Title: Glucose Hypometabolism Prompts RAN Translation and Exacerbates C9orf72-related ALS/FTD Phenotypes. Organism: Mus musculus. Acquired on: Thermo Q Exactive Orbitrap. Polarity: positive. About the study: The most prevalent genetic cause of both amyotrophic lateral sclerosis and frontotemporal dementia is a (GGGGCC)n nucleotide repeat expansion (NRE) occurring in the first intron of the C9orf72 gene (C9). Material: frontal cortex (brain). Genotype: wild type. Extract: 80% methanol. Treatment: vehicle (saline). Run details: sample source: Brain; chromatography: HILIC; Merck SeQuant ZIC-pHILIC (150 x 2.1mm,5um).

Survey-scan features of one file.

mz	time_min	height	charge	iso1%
300.201	2.47	4.7e5	1	14
83.060	2.51	3.7e6	-	-
256.175	2.56	8.4e5	1	11
239.148	2.56	8.3e5	1	10
192.159	2.63	7.0e5	1	11
195.122	2.69	4.6e6	1	9
217.104	2.69	5.7e5	1	9
114.091	2.72	1.5e6	-	-
124.075	2.72	1.2e6	1	7
212.149	2.72	1.1e6	1	7
292.262	2.74	8.7e5	1	20
83.060	2.78	4.2e6	-	-
138.091	2.78	2.4e6	1	9
125.107	2.78	4.1e5	1	9
198.052	2.81	7.8e5	1	6
239.078	2.81	7.4e5	1	8
228.138	2.83	4.3e5	1	17
244.263	2.87	2.1e6	1	15
151.096	2.90	2.8e6	1	6
264.231	2.90	2.1e6	1	18
168.123	2.90	1.2e6	1	7
173.078	2.90	6.8e5	-	-
247.166	2.92	2.7e6	1	12
250.216	3.10	6.1e5	-	-
155.117	3.10	4.1e5	-	-
83.060	3.19	3.2e6	-	-
81.045	3.27	1.6e6	-	-
219.174	3.38	5.5e5	1	16
83.060	3.40	4.5e6	-	-
81.045	3.40	1.6e6	-	-
123.055	3.44	5.4e7	1	7
153.065	3.44	7.5e5	-	-
164.081	3.44	6.4e5	1	9
97.076	3.44	4.2e5	1	6
124.052	3.44	4.1e5	-	-
83.060	3.50	4.2e6	-	-
130.159	3.52	1.5e6	-	-
296.098	3.52	4.5e5	1	12
153.065	3.61	1.7e6	1	7
81.045	3.61	1.6e6	-	-
114.066	3.63	1.7e6	-	-
114.091	3.65	1.3e6	-	-
171.149	3.65	7.9e5	-	-
96.044	3.72	1.0e6	1	6
126.127	3.83	4.2e5	1	9
222.185	3.92	1.1e6	1	15
250.093	3.95	7.5e5	1	11
83.060	3.99	3.2e6	-	-
83.060	4.08	3.4e6	-	-
171.149	4.08	7.9e5	-	-
81.045	4.17	1.6e6	-	-
83.060	4.22	3.6e6	-	-
208.169	4.22	1.4e6	1	14
246.169	4.40	9.3e5	1	12
168.065	4.51	2.2e6	1	9
150.055	4.51	6.9e5	1	9
81.045	4.58	1.6e6	-	-
105.042	4.58	5.7e5	-	-
130.159	4.63	1.1e7	1	0
131.162	4.63	9.6e5	1	4
247.166	4.65	1.6e6	1	13
114.066	4.65	1.6e6	-	-
83.060	4.69	3.4e6	-	-
238.179	4.78	4.6e5	-	-
257.099	4.83	4.0e6	1	11
83.060	4.85	3.7e6	-	-
252.143	4.85	3.3e6	1	11
235.117	4.85	2.5e6	1	11
173.080	4.85	7.3e5	1	9
217.106	4.87	2.1e6	1	11
114.091	4.87	1.3e6	-	-
83.060	5.02	5.8e6	-	-
81.045	5.02	1.6e6	-	-
232.154	5.05	6.4e6	1	11
150.112	5.05	3.5e6	1	7
114.066	5.09	1.5e6	-	-
118.086	5.09	7.5e5	-	-
102.127	5.11	4.1e5	-	-
294.099	5.15	5.1e5	-	-
268.115	5.19	1.5e6	-	-
234.076	5.19	5.3e5	-	-
480.194	5.19	4.9e5	1	18
312.110	5.19	4.6e5	-	-
268.127	5.19	4.1e5	-	-
270.108	5.21	3.3e6	1	10
268.088	5.21	2.2e6	1	7
268.122	5.21	9.4e5	-	-
309.130	5.23	5.3e5	1	21
479.190	5.24	2.4e6	-	-
543.185	5.24	8.4e5	1	20
268.103	5.26	3.3e8	1	11
290.085	5.26	4.7e5	-	-
180.138	5.30	4.9e6	1	13
83.060	5.30	4.8e6	-	-
114.091	5.34	1.1e6	-	-
83.060	5.36	5.2e6	-	-
236.164	5.38	2.3e6	1	16
172.133	5.38	9.6e5	1	9
137.058	5.40	7.1e5	-	-
113.071	5.40	5.0e5	-	-
136.061	5.44	4.0e7	1	6
177.088	5.44	6.0e5	1	7
113.071	5.49	5.7e5	-	-
105.042	5.49	4.7e5	-	-
83.060	5.51	4.5e6	-	-
114.091	5.55	1.2e6	-	-
136.048	5.64	1.4e6	1	4
114.062	5.64	5.2e5	-	-
270.169	5.66	4.8e5	1	14
114.066	5.68	7.6e7	1	5
227.124	5.68	1.9e7	1	9
172.119	5.68	1.7e6	1	7
115.063	5.68	8.7e5	1	5
136.048	5.70	1.4e6	1	4
130.086	5.72	7.1e5	1	7
114.062	5.72	4.5e5	1	6
146.117	5.75	1.3e7	1	8
81.045	5.79	1.6e6	-	-
95.060	5.79	6.6e5	1	7
83.060	5.81	4.4e6	-	-
115.069	5.81	1.3e6	-	-
218.138	5.85	1.0e7	1	10
102.127	5.90	8.3e5	1	7
158.117	5.92	3.2e6	1	9
114.091	5.92	1.1e6	-	-
143.081	5.92	1.0e6	1	7
138.055	5.96	8.7e5	1	7
340.135	5.96	7.7e5	1	12
241.154	5.98	3.3e6	1	13
171.112	5.98	1.1e6	-	-
234.076	5.98	8.7e5	1	7
104.070	5.98	8.2e5	1	4
166.122	6.00	7.2e5	-	-
229.154	6.03	1.4e6	1	11
105.042	6.03	6.8e5	-	-
139.050	6.09	5.7e5	1	7
238.104	6.11	1.5e6	1	8
114.091	6.11	1.1e6	-	-
138.042	6.11	6.6e5	1	8
137.045	6.18	6.6e7	1	6
159.027	6.18	1.5e7	1	6
271.074	6.18	1.4e6	1	11
273.083	6.18	1.2e6	1	10
138.042	6.18	9.6e5	1	5
83.060	6.20	4.2e6	-	-
178.072	6.20	1.4e6	1	9
200.054	6.22	4.2e6	1	8
116.107	6.22	7.6e5	1	7
137.040	6.22	5.0e5	-	-
210.148	6.22	4.2e5	1	14
295.065	6.24	7.0e6	1	11
175.001	6.24	3.9e6	1	5
181.009	6.24	6.5e5	-	-
311.039	6.24	4.3e5	1	12
195.098	6.28	1.6e6	1	7
182.081	6.39	7.1e5	1	11
102.066	6.39	5.7e5	1	4
144.101	6.46	3.7e6	1	8
114.091	6.52	1.2e6	-	-
262.164	6.54	3.1e6	1	12
178.122	6.54	2.1e6	-	-
136.061	6.54	7.5e5	-	-
196.080	6.59	8.3e5	1	4
166.086	6.61	2.1e7	1	10
120.080	6.61	4.7e6	1	8
136.075	6.61	6.1e5	-	-
196.133	6.63	4.1e6	1	12
76.076	6.63	1.9e6	1	4
268.103	6.63	9.7e5	-	-
136.061	6.63	7.4e5	1	7
105.042	6.63	6.6e5	1	6
207.112	6.63	5.3e5	1	14
118.122	6.72	2.9e6	1	6
114.091	6.74	1.2e6	-	-
204.130	6.74	1.0e6	1	14
133.105	6.76	1.1e6	-	-
86.096	6.76	9.9e5	-	-
204.122	6.78	2.0e8	1	10
205.120	6.78	7.1e5	-	-
105.042	6.78	6.7e5	-	-
81.045	6.80	1.2e6	-	-
132.102	6.82	2.4e7	1	0
227.085	6.82	3.1e6	1	5
133.105	6.82	1.4e6	1	3
86.096	6.82	1.3e6	1	5
173.128	6.82	9.1e5	1	8
114.066	6.84	1.8e6	-	-
114.091	6.84	1.3e6	-	-
136.075	6.86	2.3e6	1	9
152.107	6.93	1.5e6	1	9
118.081	6.93	5.4e5	-	-
102.091	6.93	4.3e5	-	-
130.159	6.95	1.4e6	-	-
235.164	6.97	1.0e6	1	11
118.086	6.99	1.3e8	1	0
176.139	6.99	1.3e7	1	8
119.089	6.99	7.4e6	1	2
83.060	6.99	4.2e6	-	-
81.045	6.99	1.2e6	-	-
291.069	7.01	1.1e7	1	11
307.043	7.01	3.3e6	1	12
332.095	7.01	2.7e6	1	12
138.042	7.01	6.7e5	1	6
269.087	7.03	3.0e7	1	11
559.149	7.03	3.7e6	1	24
242.099	7.03	3.2e6	1	9
537.167	7.03	3.0e6	1	23
119.083	7.03	4.7e5	-	-
137.045	7.05	4.9e7	1	6
220.117	7.05	1.0e7	1	9
114.091	7.05	1.3e6	-	-
178.072	7.05	1.0e6	1	10
90.066	7.05	6.3e5	-	-
155.053	7.07	3.4e7	-	-
327.140	7.07	3.7e6	1	11
171.027	7.07	1.3e6	-	-
151.086	7.07	5.8e5	-	-
245.149	7.07	4.7e5	1	11
423.133	7.09	2.9e6	1	15
401.151	7.09	9.1e5	1	13
102.066	7.09	4.3e5	-	-
248.148	7.11	3.9e6	1	11
171.149	7.13	7.9e5	-	-
90.066	7.15	1.9e6	1	3
130.159	7.15	1.6e6	-	-
86.096	7.15	7.1e5	-	-
114.066	7.17	1.7e6	-	-
102.066	7.17	6.5e5	-	-
133.072	7.19	2.3e7	1	0
287.118	7.19	4.0e6	1	6
196.080	7.19	9.4e5	-	-
212.127	7.19	8.8e5	1	11
134.075	7.19	6.6e5	1	18
191.124	7.19	6.2e5	1	6
130.049	7.19	4.3e5	-	-
155.053	7.21	5.7e7	1	0
90.066	7.21	2.1e6	1	2
171.027	7.21	1.9e6	1	4
156.057	7.21	1.8e6	1	13
151.086	7.21	1.4e6	1	9
156.050	7.21	8.6e5	1	4
136.061	7.21	6.1e5	-	-
162.076	7.26	1.3e7	1	6
123.055	7.26	1.2e6	-	-
116.070	7.26	4.5e5	1	6
130.050	7.28	6.5e5	1	7
138.055	7.30	1.0e7	1	7
136.061	7.32	6.0e5	-	-
83.060	7.34	3.6e6	-	-
145.072	7.34	7.5e5	1	5
185.064	7.36	2.8e6	1	4
245.160	7.36	1.8e6	1	10
171.076	7.36	7.5e5	1	8
141.065	7.47	7.1e6	1	7
299.118	7.47	5.3e5	1	7
95.060	7.49	5.1e5	-	-
244.092	7.51	3.9e6	1	10
112.050	7.51	1.9e6	1	5
205.097	7.54	2.8e6	-	-
188.070	7.54	1.3e6	1	13
266.074	7.54	5.9e5	1	10
487.177	7.56	5.9e5	1	20
150.058	7.60	1.3e7	1	0
133.031	7.60	1.3e6	1	5
105.042	7.60	8.0e5	-	-
151.061	7.60	7.4e5	1	6
138.091	7.60	6.9e5	1	8
286.104	7.62	5.8e5	1	9
104.070	7.64	8.7e5	-	-
130.086	7.73	6.7e5	-	-
114.066	7.77	1.6e6	-	-
203.139	7.77	1.4e6	1	11
104.070	7.77	1.3e6	-	-
263.157	7.77	1.1e6	1	10
83.060	7.79	3.8e6	1	5
282.119	7.79	2.7e6	1	11
198.123	7.79	1.9e6	1	9
227.086	7.81	5.1e7	1	5
205.104	7.81	3.0e7	1	5
145.072	7.81	8.0e6	1	5
133.072	7.81	4.7e6	1	3
243.059	7.81	3.9e6	1	5
228.083	7.81	1.1e6	-	-
431.182	7.81	8.3e5	1	10
206.101	7.81	6.7e5	1	5
116.045	7.81	4.1e5	-	-
176.128	7.83	5.2e5	1	10
148.096	7.85	6.0e5	1	7
130.086	7.89	3.5e6	1	7
136.061	7.91	5.7e5	-	-
74.096	7.98	6.1e5	-	-
151.075	8.00	1.3e6	1	10
105.042	8.00	7.6e5	-	-
144.982	8.00	5.6e5	-	-
182.117	8.08	1.5e6	1	11
187.107	8.08	7.7e5	1	10
118.086	8.10	1.6e7	1	0
212.094	8.10	2.8e6	1	8
72.081	8.10	6.5e5	1	5
159.112	8.10	5.3e5	1	8
163.132	8.12	3.8e6	-	-
241.154	8.12	1.9e6	1	13
119.089	8.12	9.1e5	1	2
194.117	8.14	1.1e6	-	-
104.107	8.16	1.7e7	-	-
198.088	8.16	7.4e6	1	6
117.074	8.16	4.3e6	1	8
160.096	8.16	9.7e5	1	8
166.086	8.16	8.5e5	1	11
157.097	8.16	7.3e5	1	10
133.072	8.16	4.5e5	-	-
116.070	8.18	7.3e7	1	0
284.098	8.18	3.6e6	1	11
277.136	8.18	3.0e6	1	7
152.056	8.18	2.0e6	1	6
70.065	8.18	6.4e5	1	6
203.138	8.18	4.4e5	1	10
299.118	8.20	1.4e7	1	7
83.060	8.20	2.8e6	-	-
170.092	8.20	1.8e6	-	-
306.080	8.20	1.4e6	1	11
315.091	8.20	1.2e6	1	7
168.101	8.22	3.4e6	1	10
114.091	8.22	1.1e6	-	-
88.075	8.22	5.0e5	1	5
231.170	8.24	2.0e6	1	11
165.050	8.24	6.5e5	1	13
222.054	8.26	8.5e5	1	11
104.107	8.28	1.1e8	1	6
219.097	8.28	7.4e5	1	9
229.154	8.30	7.8e5	1	12
148.113	8.32	8.9e5	1	8
241.079	8.32	5.0e5	-	-
105.104	8.32	4.4e5	-	-
104.107	8.38	1.2e8	-	-
143.081	8.40	5.2e5	1	6
181.028	8.44	1.5e6	-	-
371.150	8.44	1.5e6	1	7
114.066	8.44	1.5e6	-	-
175.107	8.48	4.1e5	1	12
83.060	8.52	3.5e6	-	-
162.112	8.54	2.7e8	1	8
160.133	8.54	2.3e7	1	0
146.117	8.54	1.8e7	1	8
161.136	8.54	1.8e6	1	5
114.091	8.54	1.0e6	-	-
81.045	8.54	1.0e6	-	-
163.109	8.54	9.1e5	-	-
211.068	8.56	6.3e5	1	4
189.086	8.56	4.8e5	1	7
168.101	8.58	7.9e6	1	9
104.103	8.60	1.2e6	1	9
105.104	8.60	1.0e6	-	-
104.112	8.60	5.1e5	-	-
265.211	8.63	1.1e6	1	15
104.107	8.65	3.0e8	1	0
105.110	8.65	1.8e7	1	2
207.206	8.65	1.2e6	1	10
270.201	8.65	6.8e5	-	-
114.066	8.69	1.5e6	-	-
114.091	8.71	1.1e6	-	-
123.084	8.71	5.5e5	-	-
136.061	8.73	5.1e5	-	-
165.054	8.75	5.2e5	1	11
182.081	8.77	5.4e6	1	10
132.102	8.77	8.6e5	-	-
136.075	8.77	6.7e5	1	12
265.111	8.79	7.3e5	1	14
122.081	8.83	5.7e7	1	5
144.982	8.85	5.7e5	-	-
86.096	8.87	3.8e6	-	-
161.092	8.87	1.7e6	1	6
114.066	8.87	1.5e6	-	-
81.045	8.94	9.6e5	-	-
118.086	8.96	6.5e6	1	5
187.036	8.96	1.9e6	1	5
104.070	8.96	1.6e6	-	-
112.999	8.96	5.0e5	-	-
86.096	8.98	3.8e6	1	6
170.092	8.98	3.3e6	1	13
139.050	8.98	2.4e6	1	6
175.107	9.00	2.1e6	1	7
244.128	9.00	4.1e5	1	12
176.091	9.06	4.1e5	-	-
130.159	9.09	1.7e6	-	-
157.060	9.09	9.3e5	1	7
176.128	9.09	4.9e5	1	8
95.060	9.09	4.9e5	-	-
106.086	9.13	4.8e6	-	-
176.139	9.13	5.8e5	1	9
213.098	9.13	4.2e5	1	7
126.102	9.15	2.5e6	-	-
83.060	9.17	2.3e6	-	-
385.128	9.19	8.8e5	1	15
176.091	9.21	4.6e6	1	8
105.042	9.21	8.2e5	-	-
252.143	9.21	5.0e5	1	10
245.074	9.24	5.7e5	1	8
106.086	9.28	1.5e7	1	4
88.075	9.30	4.7e5	1	7
